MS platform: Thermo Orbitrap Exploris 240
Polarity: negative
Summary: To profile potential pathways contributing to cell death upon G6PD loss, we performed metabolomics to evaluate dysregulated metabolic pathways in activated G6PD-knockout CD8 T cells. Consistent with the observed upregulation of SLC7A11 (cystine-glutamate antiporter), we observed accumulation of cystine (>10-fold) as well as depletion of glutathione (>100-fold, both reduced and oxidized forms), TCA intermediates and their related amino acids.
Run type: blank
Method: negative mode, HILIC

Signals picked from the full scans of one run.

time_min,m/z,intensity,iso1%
2.81,194.940,2.4e5,-
2.81,221.118,1.3e5,12
2.82,147.085,6.4e6,6
2.82,207.106,6.8e5,8
2.82,81.046,3.7e5,4
2.82,149.061,1.0e5,16
2.84,94.981,3.2e6,-
2.84,258.921,1.2e5,-
2.86,173.118,1.5e6,10
2.86,149.061,2.4e5,7
2.86,143.108,1.2e5,-
2.88,276.932,3.7e5,-
2.88,198.954,2.2e5,-
2.88,194.940,2.0e5,-
2.90,135.045,1.5e5,-
2.90,298.914,1.5e5,-
2.92,103.999,3.5e5,-
2.94,188.939,7.2e5,-
2.94,341.281,3.1e5,21
2.94,75.007,2.4e5,-
2.94,232.069,1.2e5,-
2.94,75.006,1.1e5,-
2.96,100.986,5.8e5,-
2.96,75.006,1.1e5,-
2.96,369.312,1.1e5,16
2.99,75.009,6.5e7,2
3.02,75.009,6.4e7,-
3.06,144.975,2.6e5,-
3.08,162.960,2.0e5,-
3.10,75.009,5.9e7,-
3.10,166.957,2.0e5,-
3.13,75.009,5.8e7,-
3.13,147.085,3.9e5,-
3.13,334.896,2.7e5,-
3.13,108.996,2.0e5,-
3.17,75.009,1.1e6,-
3.19,228.932,8.3e5,-
3.19,294.904,4.7e5,-
3.19,144.975,2.8e5,-
3.20,188.939,1.3e6,-
3.20,244.906,2.1e5,-
3.22,75.010,1.1e6,-
3.22,204.913,3.6e5,-
3.22,400.868,2.2e5,-
3.22,272.922,1.4e5,-
3.26,75.009,5.8e7,-
3.26,166.957,2.1e5,-
3.26,71.011,1.6e5,-
3.28,310.878,1.5e5,-
3.28,206.950,1.4e5,-
3.31,75.009,5.9e7,-
3.31,100.986,7.2e5,-
3.31,73.030,1.8e5,-
3.37,122.968,5.9e5,-
3.41,80.012,1.8e5,-
3.42,75.009,3.8e7,-
3.46,103.999,6.3e5,-
3.48,138.942,1.1e5,-
3.50,75.009,3.1e7,-
3.52,94.981,1.8e6,-
3.54,75.009,2.8e7,-
3.54,103.999,6.5e5,-
3.58,173.118,2.6e5,-
3.60,81.046,4.9e5,-
3.62,75.009,1.9e7,-
3.62,89.024,3.3e5,-
3.62,73.030,1.8e5,-
3.64,283.264,2.4e6,19
3.64,94.981,1.7e6,-
3.64,103.999,7.2e5,-
3.64,121.030,3.3e5,5
3.68,188.939,8.6e5,-
3.68,75.009,3.7e5,-
3.70,122.968,4.9e5,-
3.70,115.076,3.0e5,5
3.72,101.061,2.2e5,-
3.72,194.940,1.4e5,-
3.74,103.999,7.7e5,-
3.76,198.954,2.1e5,-
3.81,103.999,7.3e5,-
3.81,118.005,2.3e5,-
3.81,220.936,1.4e5,-
3.81,126.905,1.4e5,-
3.83,320.896,1.5e5,-
3.85,112.986,3.5e5,-
3.87,220.936,1.6e5,-
3.87,194.940,1.2e5,-
3.89,94.981,1.9e6,-
3.91,126.905,1.8e5,-
3.93,81.046,5.0e5,4
3.93,269.249,1.6e5,16
3.95,166.994,3.3e5,-
3.95,298.914,2.4e5,-
3.97,255.233,8.5e6,18
3.99,89.024,4.3e5,-
3.99,73.030,1.9e5,3
3.99,336.899,1.7e5,20
4.01,94.981,2.3e6,1
4.01,198.954,4.0e5,-
4.01,172.958,3.8e5,-
4.01,91.022,1.2e5,-
4.01,248.973,1.2e5,-
4.03,112.986,5.6e5,-
4.03,100.986,5.4e5,-
4.03,276.932,4.1e5,-
4.03,258.921,1.4e5,-
4.07,94.981,3.3e6,1
4.07,76.970,3.2e5,-
4.07,126.905,2.9e5,-
4.09,227.202,7.0e5,19
4.09,241.217,4.6e5,16
4.09,118.005,3.3e5,-
4.09,397.226,2.6e5,17
4.09,337.206,1.7e5,15
4.09,95.980,1.5e5,9
4.09,441.253,1.3e5,21
4.09,80.917,1.2e5,-
4.09,78.919,1.1e5,-
4.09,325.184,1.1e5,17
4.11,94.981,3.3e6,-
4.11,265.148,1.0e6,12
4.11,112.986,6.6e5,1
4.11,166.994,6.3e5,2
4.11,309.174,5.8e5,13
4.11,241.217,5.3e5,14
4.11,89.024,5.1e5,-
4.11,100.986,5.0e5,-
4.11,96.970,4.5e5,-
4.11,353.200,4.3e5,16
4.11,447.134,3.0e5,18
4.11,119.017,2.4e5,-
4.11,98.967,1.5e5,-
4.11,381.231,1.3e5,16
4.13,293.176,5.2e6,19
4.13,103.999,5.2e5,2
4.13,213.186,3.0e5,11
4.13,236.105,1.4e5,-
4.13,377.158,1.2e5,-
4.15,199.170,1.5e6,11
4.15,135.045,1.3e6,13
4.15,335.152,5.1e5,35
4.15,115.076,3.8e5,17
4.15,157.123,3.0e5,14
4.15,297.243,2.3e5,16
4.15,235.182,2.0e5,-
4.15,87.009,1.5e5,-
4.17,173.118,6.7e6,10
4.17,121.030,6.1e6,8
4.17,171.139,6.7e5,8
4.17,253.145,6.0e5,12
4.17,129.092,4.2e5,-
4.17,143.108,3.5e5,7
4.17,85.029,3.3e5,-
4.17,221.118,2.6e5,-
4.17,185.155,2.5e5,9
4.17,271.228,2.4e5,14
4.17,269.212,2.0e5,14
4.17,150.064,1.6e5,-
4.17,299.259,1.5e5,16
4.17,185.082,1.0e5,-
4.19,103.999,7.2e5,-
4.19,297.134,4.5e5,13
4.19,171.103,2.9e5,7
4.19,265.075,2.2e5,-
4.19,87.045,1.2e5,-
4.21,122.968,4.0e5,-
4.24,101.061,5.9e5,5
4.29,188.939,7.3e5,-
4.29,166.957,2.2e5,-
4.31,100.986,4.1e5,-
4.31,228.932,2.9e5,-
4.37,94.981,1.2e6,-
4.39,228.932,2.8e5,-
4.55,122.968,3.6e5,-
4.55,313.129,1.6e5,15
4.58,100.986,3.6e5,-
4.68,100.986,3.5e5,-
4.68,166.957,1.9e5,-
4.73,194.940,1.0e5,-
4.97,320.896,1.3e5,-
5.07,100.986,3.2e5,-
5.12,94.981,7.9e5,-
5.12,122.968,2.9e5,-
5.15,118.005,1.6e5,-
5.31,112.986,3.4e5,-
5.31,89.024,2.3e5,-
5.48,73.030,1.2e5,4
5.51,112.986,3.6e5,-
5.54,188.939,5.7e5,-
5.68,100.986,3.1e5,-
5.82,166.957,1.9e5,-
5.82,73.029,1.3e5,-
5.85,112.986,3.9e5,-
5.93,166.957,1.9e5,-
6.02,122.968,3.0e5,-
6.08,121.030,1.7e5,-
6.19,94.981,6.2e5,-
6.22,100.986,2.8e5,-
6.22,144.975,1.0e5,-
6.24,112.986,4.1e5,-
